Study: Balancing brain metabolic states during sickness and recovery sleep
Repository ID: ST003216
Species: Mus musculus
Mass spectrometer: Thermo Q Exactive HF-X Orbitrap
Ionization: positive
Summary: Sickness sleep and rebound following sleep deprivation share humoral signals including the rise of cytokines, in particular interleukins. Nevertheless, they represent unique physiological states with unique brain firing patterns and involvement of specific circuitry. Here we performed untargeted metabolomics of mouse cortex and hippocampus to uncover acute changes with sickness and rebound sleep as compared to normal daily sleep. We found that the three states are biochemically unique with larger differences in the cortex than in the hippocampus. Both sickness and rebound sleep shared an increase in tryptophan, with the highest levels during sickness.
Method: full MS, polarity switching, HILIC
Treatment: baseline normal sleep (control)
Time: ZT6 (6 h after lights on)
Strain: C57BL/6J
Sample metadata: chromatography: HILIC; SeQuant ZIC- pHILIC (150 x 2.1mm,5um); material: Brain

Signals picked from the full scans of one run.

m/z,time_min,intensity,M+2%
128.071,11.56,1.3e5,-
102.055,11.58,1.6e5,-
226.107,11.58,1.4e5,-
509.905,11.58,1.2e5,-
176.951,11.59,1.3e6,-
316.914,11.59,5.0e5,-
492.877,11.59,3.1e5,-
668.841,11.59,2.7e5,-
239.149,11.59,1.3e5,-
333.940,11.61,6.0e5,-
178.950,11.61,1.9e5,-
183.138,11.61,1.8e5,-
200.172,11.61,1.4e5,-
114.055,11.61,1.4e5,-
616.773,11.61,1.3e5,-
211.169,11.63,1.6e5,-
176.952,11.65,1.5e6,-
256.937,11.65,1.8e5,-
902.806,11.65,1.4e5,-
136.076,11.65,1.3e5,-
116.107,11.65,1.3e5,-
352.911,11.65,1.3e5,-
316.939,11.65,1.2e5,-
414.862,11.67,4.4e5,-
228.123,11.67,1.6e5,-
280.034,11.67,1.2e5,-
98.984,11.69,2.4e6,-
176.289,11.69,1.9e5,-
147.113,11.69,1.4e5,-
191.111,11.69,1.3e5,-
122.081,11.73,2.9e6,-
128.107,11.73,2.5e6,-
176.990,11.73,1.5e6,-
193.994,11.73,6.4e5,-
194.020,11.73,5.6e5,-
352.988,11.73,4.3e5,-
212.120,11.73,3.9e5,-
95.997,11.73,3.8e5,-
192.138,11.73,1.2e5,-
124.097,11.74,1.9e6,-
